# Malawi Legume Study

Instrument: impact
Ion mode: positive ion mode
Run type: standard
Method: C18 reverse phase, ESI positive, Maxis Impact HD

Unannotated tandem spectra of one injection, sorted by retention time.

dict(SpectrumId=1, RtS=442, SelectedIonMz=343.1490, moz=[105.0337, 106.0360, 123.1226, 128.9537, 147.0980, 151.0450, 163.0744, 164.0801, 223.1267, 235.0771, 269.0097, 276.1495, 326.1685, 341.1127], relInt=[31, 4, 3, 3, 3, 4, 100, 12, 3, 2, 4, 3, 3, 3])

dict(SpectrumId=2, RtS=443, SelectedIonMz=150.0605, moz=[80.9495, 93.0465, 105.0078, 105.0339, 108.0648, 123.0835, 150.0619], relInt=[13, 12, 11, 100, 10, 7, 92])

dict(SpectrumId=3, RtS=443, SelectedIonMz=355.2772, moz=[115.0552, 125.9889, 181.0761, 186.1049, 188.1450, 218.9271, 223.1329, 230.1415, 253.8862, 311.1708, 332.3843, 338.3607, 345.8044, 353.2791], relInt=[77, 87, 62, 62, 87, 69, 69, 92, 74, 87, 90, 100, 67, 67])

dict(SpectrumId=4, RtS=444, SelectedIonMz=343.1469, moz=[76.0393, 77.0381, 80.9465, 105.0320, 106.0355, 140.0734, 163.0756, 164.0772, 165.0853, 216.1221, 293.2114, 341.2233, 341.2632, 343.1434], relInt=[6, 6, 5, 17, 5, 8, 100, 16, 7, 4, 4, 4, 8, 5])

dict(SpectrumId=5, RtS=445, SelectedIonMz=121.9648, moz=[105.0725, 108.9559, 121.9651], relInt=[2, 1, 100])

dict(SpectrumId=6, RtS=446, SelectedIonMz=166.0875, moz=[80.0484, 83.0514, 84.9591, 85.0387, 96.0641, 107.0581, 108.0430, 123.9632, 124.0862, 125.0823, 139.0504, 143.9948, 148.0818, 149.0914], relInt=[4, 6, 3, 4, 5, 3, 4, 4, 100, 22, 4, 4, 5, 6])

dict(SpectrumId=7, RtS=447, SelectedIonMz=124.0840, moz=[82.9345, 83.0602, 84.0570, 84.9654, 95.0512, 100.9442, 104.9585, 107.0614, 117.9561, 124.0867], relInt=[1, 1, 1, 1, 1, 1, 1, 1, 1, 100])

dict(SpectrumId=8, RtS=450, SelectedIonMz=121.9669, moz=[98.9509, 100.9503, 103.9530, 113.9647, 119.0262, 121.9664], relInt=[3, 2, 2, 2, 3, 100])

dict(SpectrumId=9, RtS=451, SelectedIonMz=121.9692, moz=[80.9414, 98.9509, 103.9558, 107.0607, 114.9290, 117.9588, 121.9664], relInt=[2, 1, 2, 2, 2, 2, 100])

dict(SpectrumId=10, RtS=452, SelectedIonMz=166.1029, moz=[84.0450, 84.0623, 84.9601, 123.0796, 124.0616, 124.0881, 125.0725, 125.9872, 139.0739, 143.9748, 148.0860, 149.0940, 151.1089], relInt=[5, 6, 5, 6, 8, 100, 15, 6, 3, 4, 3, 3, 4])

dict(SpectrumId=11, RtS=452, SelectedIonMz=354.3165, moz=[79.0205, 125.0952, 138.0675, 149.0990, 169.0308, 204.1580, 226.0820, 231.1281, 248.0751, 261.1438, 280.1114, 331.3021, 332.3044, 354.3177], relInt=[34, 26, 29, 26, 30, 29, 29, 27, 29, 34, 28, 100, 54, 29])

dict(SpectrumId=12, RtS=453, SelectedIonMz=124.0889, moz=[83.0613, 110.0385, 121.9697, 124.0866], relInt=[2, 1, 1, 100])

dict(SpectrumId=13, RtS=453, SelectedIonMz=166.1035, moz=[84.0434, 85.0450, 108.0818, 121.0751, 123.0925, 124.0605, 124.0860, 125.0822, 143.9923, 148.0903, 151.0033, 162.0086], relInt=[3, 3, 4, 7, 3, 11, 100, 17, 2, 7, 3, 3])

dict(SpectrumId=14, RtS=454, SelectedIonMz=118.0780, moz=[76.0370], relInt=[100])

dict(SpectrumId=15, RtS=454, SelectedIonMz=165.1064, moz=[83.0561, 84.0485, 106.0354, 122.0637, 124.0855, 125.0806, 142.9658, 148.0856, 149.0603], relInt=[5, 4, 4, 6, 100, 6, 6, 17, 4])

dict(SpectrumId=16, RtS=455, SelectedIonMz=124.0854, moz=[83.0583, 84.0447, 106.9046, 107.0599, 111.9736, 116.9724, 124.0863], relInt=[2, 1, 1, 1, 1, 1, 100])

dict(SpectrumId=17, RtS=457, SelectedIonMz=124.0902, moz=[83.0605, 84.0566, 99.9462, 105.9549, 107.0645, 113.9653, 124.0864], relInt=[1, 1, 1, 1, 1, 1, 100])

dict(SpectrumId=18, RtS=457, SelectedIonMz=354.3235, moz=[90.9759, 95.0138, 117.0691, 147.1100, 195.1587, 205.8950, 209.1616, 229.2126, 242.9256, 312.1985, 314.2975, 331.3035, 339.3529, 354.3272], relInt=[45, 66, 45, 45, 39, 46, 41, 39, 50, 52, 71, 93, 59, 100])

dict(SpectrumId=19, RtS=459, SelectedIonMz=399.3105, moz=[96.9201, 109.1048, 131.9804, 149.0623, 154.1012, 163.1146, 168.0462, 217.8927, 229.9187, 267.1144, 340.9052, 377.0087, 379.0040, 399.3065], relInt=[8, 8, 8, 8, 10, 8, 8, 11, 9, 11, 9, 15, 8, 100])

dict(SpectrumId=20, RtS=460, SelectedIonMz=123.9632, moz=[84.0461, 105.9545, 107.0629, 108.0660, 113.9626, 121.9606, 123.9635], relInt=[3, 4, 7, 6, 7, 4, 100])

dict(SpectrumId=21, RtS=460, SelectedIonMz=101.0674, moz=[98.0055, 101.0708], relInt=[5, 100])

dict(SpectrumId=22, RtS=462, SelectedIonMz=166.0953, moz=[80.9474, 83.0642, 84.0458, 91.9657, 107.0612, 123.0871, 124.0872, 125.0878, 142.9666, 147.0918, 148.0868, 149.0872, 151.0042, 166.0984], relInt=[5, 7, 11, 4, 4, 3, 73, 26, 4, 6, 8, 3, 3, 100])

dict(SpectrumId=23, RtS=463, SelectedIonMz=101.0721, moz=[83.0873, 98.0045, 101.0703], relInt=[13, 7, 100])

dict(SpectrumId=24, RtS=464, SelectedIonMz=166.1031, moz=[83.0624, 107.0624, 116.9473, 117.9778, 120.0790, 124.0467, 124.0863, 125.0808, 126.0695, 143.9687, 148.0856, 149.0795, 150.1041, 151.0523], relInt=[14, 6, 5, 4, 5, 4, 100, 17, 5, 4, 10, 6, 4, 6])

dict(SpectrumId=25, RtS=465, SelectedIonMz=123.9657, moz=[83.0610, 91.0255, 105.9570, 107.0555, 115.9681, 116.9721, 118.8619, 123.9644], relInt=[6, 3, 5, 4, 5, 4, 3, 100])

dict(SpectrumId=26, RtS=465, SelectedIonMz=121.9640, moz=[93.9600, 95.0608, 113.9649, 116.9501, 119.0109, 121.9662], relInt=[1, 2, 3, 1, 2, 100])

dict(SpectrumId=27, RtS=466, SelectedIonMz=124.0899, moz=[83.0589, 107.0586, 116.9668, 121.9681, 124.0866], relInt=[2, 1, 1, 1, 100])

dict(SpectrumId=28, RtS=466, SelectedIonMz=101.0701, moz=[83.0861, 101.0715], relInt=[8, 100])

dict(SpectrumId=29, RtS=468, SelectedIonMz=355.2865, moz=[95.0148, 104.9972, 131.0838, 147.0405, 153.0938, 172.0546, 202.0685, 247.2066, 270.9729, 288.9358, 312.1795, 331.3040, 332.3080, 353.2630], relInt=[41, 52, 41, 55, 45, 42, 47, 47, 45, 41, 41, 100, 65, 44])

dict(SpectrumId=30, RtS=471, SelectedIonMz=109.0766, moz=[81.0475, 87.0052, 95.9930, 96.0105, 97.0091, 98.0131, 98.9515, 105.9990, 106.0161, 109.0746], relInt=[9, 21, 11, 22, 23, 9, 6, 12, 12, 100])

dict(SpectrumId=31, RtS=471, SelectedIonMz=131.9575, moz=[86.0971, 87.0978, 88.0029, 109.0181, 121.9417, 121.9665, 122.0626, 123.9618], relInt=[18, 5, 7, 6, 5, 100, 5, 3])

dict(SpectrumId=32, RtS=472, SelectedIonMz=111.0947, moz=[86.9902, 87.0013, 88.0035, 97.0089, 98.0100, 99.0135, 100.0103, 106.0154, 107.0128], relInt=[11, 11, 63, 23, 23, 14, 7, 100, 32])

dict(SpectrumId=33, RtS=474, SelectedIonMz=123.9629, moz=[83.0580, 84.0549, 105.0290, 105.9543, 123.9643], relInt=[7, 2, 3, 2, 100])

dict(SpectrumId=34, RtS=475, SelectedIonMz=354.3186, moz=[77.0105, 80.9480, 81.0715, 99.0616, 117.0747, 139.1567, 144.9358, 158.9690, 163.1175, 208.0952, 231.1417, 313.2955, 331.2987, 349.3215], relInt=[45, 51, 44, 41, 46, 41, 49, 39, 35, 38, 40, 65, 100, 59])

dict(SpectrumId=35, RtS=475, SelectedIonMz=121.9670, moz=[80.9360, 90.9473, 95.0537, 96.0408, 103.9539, 121.9659], relInt=[1, 1, 1, 1, 3, 100])

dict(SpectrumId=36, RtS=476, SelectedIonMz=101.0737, moz=[83.0860, 90.9466, 97.0100, 101.0715], relInt=[7, 5, 6, 100])

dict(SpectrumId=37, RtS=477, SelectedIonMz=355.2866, moz=[93.0373, 135.0885, 178.0983, 199.1447, 217.1200, 254.1050, 269.1328, 270.1436, 308.0916, 313.2933, 331.2974, 332.3092, 353.2797, 353.3546], relInt=[34, 62, 41, 34, 35, 35, 39, 54, 38, 75, 100, 35, 86, 38])

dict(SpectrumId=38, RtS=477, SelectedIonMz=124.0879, moz=[82.0611, 83.0606, 124.0867], relInt=[1, 2, 100])

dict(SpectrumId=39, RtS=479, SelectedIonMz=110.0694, moz=[80.9454, 82.0616, 86.0095, 87.0029, 88.0054, 93.0446, 96.0109, 97.0095, 98.0075, 100.9471, 106.0143, 107.0121, 110.0709], relInt=[6, 5, 9, 26, 16, 10, 7, 49, 12, 6, 47, 6, 100])

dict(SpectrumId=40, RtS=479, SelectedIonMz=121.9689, moz=[113.9611, 121.9659], relInt=[1, 100])

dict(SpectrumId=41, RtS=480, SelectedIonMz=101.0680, moz=[83.0849, 99.0072, 101.0708], relInt=[5, 6, 100])

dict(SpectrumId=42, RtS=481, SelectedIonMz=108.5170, moz=[80.9418, 81.0471, 94.9920], relInt=[100, 42, 72])

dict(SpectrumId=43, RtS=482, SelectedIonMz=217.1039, moz=[80.9489, 82.9468, 126.9784, 135.0636, 135.9264, 151.9374, 159.0846, 174.0952, 174.9624, 177.0154, 177.0965, 217.1040], relInt=[25, 5, 8, 5, 5, 5, 7, 6, 7, 5, 7, 100])

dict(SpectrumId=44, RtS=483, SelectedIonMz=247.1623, moz=[79.0562, 124.0855, 125.0888, 137.9622, 138.0978, 148.0876, 155.0158, 189.0487, 205.0983, 206.1333, 207.1183, 208.1100, 219.0139, 235.8963], relInt=[5, 100, 12, 7, 6, 7, 6, 6, 6, 7, 8, 6, 7, 6])

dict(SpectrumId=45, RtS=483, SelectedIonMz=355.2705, moz=[121.0666, 127.0697, 131.0916, 213.0902, 215.8699, 240.1220, 241.0493, 251.2029, 267.0823, 287.1225, 297.0990, 319.0483, 332.2747, 353.2540], relInt=[60, 56, 64, 44, 44, 38, 50, 32, 46, 42, 52, 48, 34, 100])

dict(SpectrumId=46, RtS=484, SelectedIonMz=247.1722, moz=[124.0872, 125.0896, 157.9704, 158.0973, 177.9845, 188.1202, 189.1070, 193.0081, 195.1650, 204.1233, 206.1404, 209.0937, 212.1426, 220.1448], relInt=[100, 20, 6, 14, 6, 9, 18, 11, 7, 8, 8, 6, 9, 8])

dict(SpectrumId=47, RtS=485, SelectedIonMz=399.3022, moz=[132.9913, 209.0629, 211.2039, 215.0888, 299.1598, 337.1026, 363.2903, 366.9984, 369.1856, 370.2466, 378.0021, 380.4316, 397.2897, 399.3078], relInt=[6, 8, 7, 8, 8, 17, 7, 10, 8, 11, 12, 7, 11, 100])

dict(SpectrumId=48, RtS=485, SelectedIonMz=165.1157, moz=[80.9508, 82.0260, 83.0612, 107.0424, 118.9625, 119.9740, 123.0930, 124.0868, 125.0883, 142.9556, 146.0717, 148.0908, 149.0809, 165.1121], relInt=[5, 6, 11, 4, 6, 4, 4, 100, 8, 5, 4, 9, 14, 66])

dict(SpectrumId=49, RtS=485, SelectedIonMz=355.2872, moz=[77.0064, 113.1017, 144.0966, 147.0827, 149.0958, 211.0984, 226.9521, 289.0939, 313.3242, 331.3025, 332.3199, 353.1938, 353.2741, 355.2833], relInt=[7, 7, 7, 8, 12, 7, 9, 8, 8, 33, 9, 9, 12, 100])

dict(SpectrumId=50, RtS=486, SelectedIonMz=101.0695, moz=[94.9429, 98.0073, 101.0710], relInt=[4, 4, 100])

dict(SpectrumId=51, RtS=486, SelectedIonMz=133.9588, moz=[75.9489, 122.9673, 123.9638, 124.9652, 133.9577], relInt=[3, 5, 100, 6, 11])

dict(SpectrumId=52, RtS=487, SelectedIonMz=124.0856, moz=[123.0910, 123.9639, 124.0501, 124.0870], relInt=[8, 22, 1, 100])

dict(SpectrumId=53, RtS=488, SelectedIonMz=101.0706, moz=[83.0835, 101.0706], relInt=[3, 100])

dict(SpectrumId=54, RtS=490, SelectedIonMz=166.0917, moz=[80.9490, 84.0428, 84.9573, 108.0456, 109.0636, 123.0831, 124.0873, 125.0736, 127.0493, 138.0480, 143.9665, 148.0895, 149.0913, 152.9640], relInt=[5, 3, 2, 3, 3, 3, 100, 9, 2, 3, 2, 7, 6, 3])

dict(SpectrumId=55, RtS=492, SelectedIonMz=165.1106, moz=[82.0671, 83.0623, 84.0460, 107.0583, 120.9771, 122.0345, 123.0909, 124.0865, 125.0851, 143.9619, 148.0890, 150.9684, 161.0950, 165.1127], relInt=[4, 6, 19, 11, 4, 4, 5, 100, 13, 5, 31, 5, 7, 85])

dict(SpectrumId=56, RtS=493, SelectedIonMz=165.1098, moz=[79.0562, 84.0550, 123.0900, 123.9715, 124.0873, 125.0159, 125.0686, 125.0862, 137.0691, 147.0893, 148.0882, 149.0881, 149.9113, 165.1131], relInt=[5, 2, 6, 5, 100, 3, 11, 6, 2, 3, 13, 6, 4, 54])

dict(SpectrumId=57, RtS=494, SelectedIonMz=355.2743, moz=[176.0413, 185.8896, 205.1221, 213.0431, 216.9695, 230.1444, 267.1204, 294.1003, 337.1599, 338.3432, 341.1786, 353.0802, 353.2593, 353.2990], relInt=[94, 64, 90, 71, 90, 77, 97, 100, 68, 68, 97, 97, 71, 71])

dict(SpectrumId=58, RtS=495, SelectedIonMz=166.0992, moz=[81.0450, 83.0632, 84.0542, 85.0401, 107.0621, 117.8905, 123.8709, 124.0869, 125.0787, 127.0470, 148.0860, 149.0711, 149.0847, 166.0974], relInt=[3, 2, 2, 2, 2, 2, 2, 68, 11, 2, 7, 2, 2, 100])

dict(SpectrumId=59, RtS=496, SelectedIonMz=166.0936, moz=[81.0450, 83.0608, 84.0642, 107.0585, 123.0779, 124.0874, 125.0714, 148.0850, 149.0839, 164.0990], relInt=[3, 3, 2, 4, 2, 100, 17, 15, 7, 3])

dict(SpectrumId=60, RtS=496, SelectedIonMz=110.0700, moz=[88.0038, 94.0644, 96.9588, 97.0099, 98.0102, 106.0175, 110.0705], relInt=[26, 7, 5, 72, 16, 35, 100])

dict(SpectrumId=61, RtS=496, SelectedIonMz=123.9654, moz=[83.0607, 84.0520, 107.0613, 123.9640], relInt=[13, 3, 9, 100])

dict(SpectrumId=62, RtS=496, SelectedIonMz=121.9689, moz=[82.0661, 93.0427, 95.0606, 98.9514, 103.9606, 114.9799, 121.9662], relInt=[2, 1, 1, 2, 1, 1, 100])

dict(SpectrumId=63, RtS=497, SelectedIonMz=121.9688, moz=[83.0604, 121.9664], relInt=[1, 100])

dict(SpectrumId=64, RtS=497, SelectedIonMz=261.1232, moz=[124.0891, 163.0891, 190.0996, 201.1221, 202.1056, 219.1008, 220.0259, 237.8911, 259.1162], relInt=[100, 70, 45, 55, 67, 72, 45, 63, 43])

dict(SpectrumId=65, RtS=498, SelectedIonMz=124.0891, moz=[83.0624, 107.0543, 124.0870], relInt=[1, 1, 100])

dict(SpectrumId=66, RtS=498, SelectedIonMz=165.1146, moz=[83.0610, 84.0435, 107.0587, 124.0875, 125.0843, 126.0826, 127.0470, 135.9697, 140.9729, 143.9650, 147.0910, 148.0866, 148.1188, 149.0815], relInt=[8, 5, 5, 100, 33, 6, 7, 4, 4, 6, 5, 20, 8, 9])

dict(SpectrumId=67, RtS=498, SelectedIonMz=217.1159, moz=[90.9803, 131.0686, 133.9294, 134.0704, 147.0885, 148.0297, 148.0898, 148.9352, 149.0880, 153.9327, 159.0956, 176.0381, 176.1011, 176.9500], relInt=[86, 43, 43, 100, 55, 43, 74, 50, 55, 43, 45, 43, 41, 52])

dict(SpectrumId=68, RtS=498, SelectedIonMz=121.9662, moz=[79.9489, 82.0665, 85.9050, 98.9541, 100.9430, 103.9502, 105.9533, 108.9423, 121.9662], relInt=[1, 1, 1, 1, 1, 1, 1, 1, 100])

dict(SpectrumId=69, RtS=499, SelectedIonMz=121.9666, moz=[95.0007, 98.9520, 100.9454, 103.9573, 105.9558, 107.9509, 119.0118, 121.9660], relInt=[1, 1, 1, 2, 1, 1, 1, 100])

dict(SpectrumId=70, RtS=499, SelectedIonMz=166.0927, moz=[81.0414, 83.0623, 84.0446, 85.0406, 106.0317, 108.0402, 120.0574, 121.9659, 124.0874, 125.0808, 148.0892, 149.0807, 155.8469, 162.2005], relInt=[8, 4, 5, 3, 4, 4, 3, 4, 100, 19, 18, 6, 5, 4])

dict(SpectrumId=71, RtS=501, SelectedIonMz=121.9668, moz=[81.0554, 94.9335, 119.0101, 121.9663], relInt=[1, 1, 1, 100])

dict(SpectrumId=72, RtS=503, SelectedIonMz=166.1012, moz=[83.0480, 83.0602, 84.0452, 107.0400, 123.8457, 123.9610, 124.0879, 125.0685, 125.0848, 126.0719, 131.1496, 148.0881, 151.0086, 166.0993], relInt=[2, 3, 5, 2, 2, 2, 63, 5, 11, 2, 1, 12, 2, 100])

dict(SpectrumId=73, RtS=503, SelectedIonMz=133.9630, moz=[121.9651, 122.9739, 123.9633, 133.9613], relInt=[9, 7, 100, 14])

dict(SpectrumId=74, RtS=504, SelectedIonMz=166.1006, moz=[83.0639, 84.0469, 85.0413, 89.0598, 96.0793, 121.9162, 123.0930, 124.0876, 125.0860, 142.9672, 148.0898, 149.0751, 164.0894, 166.0979], relInt=[4, 2, 2, 2, 3, 3, 2, 72, 17, 3, 6, 3, 2, 100])

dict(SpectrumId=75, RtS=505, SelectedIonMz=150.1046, moz=[79.0546, 82.9473, 96.0687, 105.0334, 109.0755, 123.0957, 124.9394, 132.0790, 134.0307, 134.0733, 136.0932, 150.1016], relInt=[15, 21, 13, 12, 22, 26, 12, 20, 19, 15, 16, 100])

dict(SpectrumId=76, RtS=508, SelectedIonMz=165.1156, moz=[83.0625, 85.0794, 107.0614, 122.0489, 123.0927, 124.0866, 125.0824, 126.0709, 138.0743, 148.0813, 149.0690, 165.1124], relInt=[10, 3, 7, 3, 7, 100, 7, 4, 2, 4, 4, 61])

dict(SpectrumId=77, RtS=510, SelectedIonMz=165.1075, moz=[83.0616, 84.0443, 120.0833, 122.0690, 123.0895, 124.0613, 124.0867, 125.0848, 126.1139, 139.0730, 147.0016, 148.0482, 148.0884, 149.0865], relInt=[11, 5, 4, 5, 7, 2, 100, 13, 3, 3, 2, 3, 14, 5])

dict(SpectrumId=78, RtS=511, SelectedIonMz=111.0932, moz=[83.0601, 88.0032, 88.9985, 93.0455, 97.0101, 98.0083, 100.0143, 106.0076, 107.0103, 107.0286, 109.0115, 111.0925], relInt=[5, 8, 10, 8, 100, 13, 26, 9, 8, 11, 6, 91])

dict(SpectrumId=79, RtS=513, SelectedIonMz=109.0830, moz=[80.9408, 83.0603, 87.0055, 96.0082, 97.0112, 98.9487, 106.0133], relInt=[40, 29, 100, 36, 56, 27, 57])

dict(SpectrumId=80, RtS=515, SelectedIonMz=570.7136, moz=[104.0622, 120.9858, 226.9513, 233.0480, 244.9548, 291.2285, 302.2119, 310.9147, 337.1068, 365.1366, 365.9777, 445.0391, 537.7377, 570.7121], relInt=[20, 21, 45, 21, 20, 23, 20, 22, 66, 43, 26, 19, 23, 100])

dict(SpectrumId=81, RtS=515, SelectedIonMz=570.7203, moz=[81.0303, 117.0909, 137.0961, 175.1313, 186.1204, 226.9522, 233.1713, 255.1247, 302.1782, 302.2075, 313.1980, 314.8484, 482.9570, 570.7149], relInt=[23, 19, 7, 10, 17, 10, 9, 8, 8, 8, 13, 8, 11, 100])

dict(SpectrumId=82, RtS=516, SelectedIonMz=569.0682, moz=[81.0316, 90.9747, 99.0799, 140.0889, 162.0854, 175.1328, 186.1275, 282.2759, 283.2844, 310.3070, 337.0753, 337.1019, 389.2650, 511.9830], relInt=[74, 79, 50, 51, 46, 61, 76, 100, 87, 80, 69, 69, 51, 56])

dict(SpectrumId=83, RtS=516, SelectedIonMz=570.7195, moz=[117.0906, 175.1380, 186.1290, 197.0791, 226.9520, 273.1862, 329.1950, 337.1062, 352.9188, 410.2780, 461.2702, 551.7147, 567.2790, 570.7208], relInt=[22, 5, 7, 7, 12, 8, 5, 6, 5, 5, 6, 6, 6, 100])

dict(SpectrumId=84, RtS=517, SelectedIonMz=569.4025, moz=[90.9767, 117.0918, 175.1324, 186.1266, 195.9697, 201.0779, 226.9498, 233.1685, 244.1654, 311.3127, 371.2384, 459.7126, 566.5585, 567.3600], relInt=[44, 47, 52, 100, 46, 41, 82, 51, 65, 53, 48, 53, 52, 61])

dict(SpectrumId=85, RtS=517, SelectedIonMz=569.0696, moz=[99.0777, 117.0888, 175.1343, 186.1218, 215.1431, 226.9565, 233.1654, 244.1559, 282.2801, 283.2769, 311.3094, 337.1017, 338.1045, 566.5749], relInt=[44, 52, 100, 59, 39, 45, 43, 34, 80, 39, 46, 43, 35, 54])

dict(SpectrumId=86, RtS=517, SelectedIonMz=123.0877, moz=[83.0613, 100.9480, 105.9539, 119.8930, 123.0916], relInt=[24, 3, 7, 3, 100])

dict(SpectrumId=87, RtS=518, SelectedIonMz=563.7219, moz=[81.0333, 186.1225, 215.1460, 233.1719, 282.2799, 309.3284, 310.3134, 337.1031, 451.0498, 483.3700, 515.3241, 560.3587, 561.3268, 561.4562], relInt=[14, 20, 38, 16, 23, 18, 31, 16, 13, 13, 14, 17, 100, 15])

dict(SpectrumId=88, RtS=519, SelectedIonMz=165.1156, moz=[82.0686, 83.0613, 84.0431, 84.0640, 107.0609, 109.0299, 118.9730, 122.9598, 124.0867, 124.1298, 125.0772, 141.9828, 148.0866, 149.0831], relInt=[3, 8, 3, 4, 12, 4, 3, 4, 100, 3, 15, 6, 25, 8])

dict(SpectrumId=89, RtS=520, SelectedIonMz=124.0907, moz=[83.0610, 84.0435, 85.0385, 107.0608], relInt=[71, 51, 34, 100])

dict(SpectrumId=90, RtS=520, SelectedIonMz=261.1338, moz=[90.9763, 107.9659, 121.0640, 132.9863, 151.9821, 179.8167, 187.0947, 199.0946, 205.0425, 217.0714, 217.1015, 218.0917, 232.1510, 248.1091], relInt=[57, 55, 41, 45, 43, 100, 51, 37, 51, 49, 37, 51, 53, 73])

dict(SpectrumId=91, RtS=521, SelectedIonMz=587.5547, moz=[184.8890, 206.1397, 229.0134, 246.9201, 266.1159, 294.9408, 337.1022, 389.9038, 507.9275, 558.0349, 584.5561, 584.9090, 586.0493, 587.5499], relInt=[12, 12, 7, 9, 7, 7, 22, 9, 8, 10, 10, 13, 28, 100])
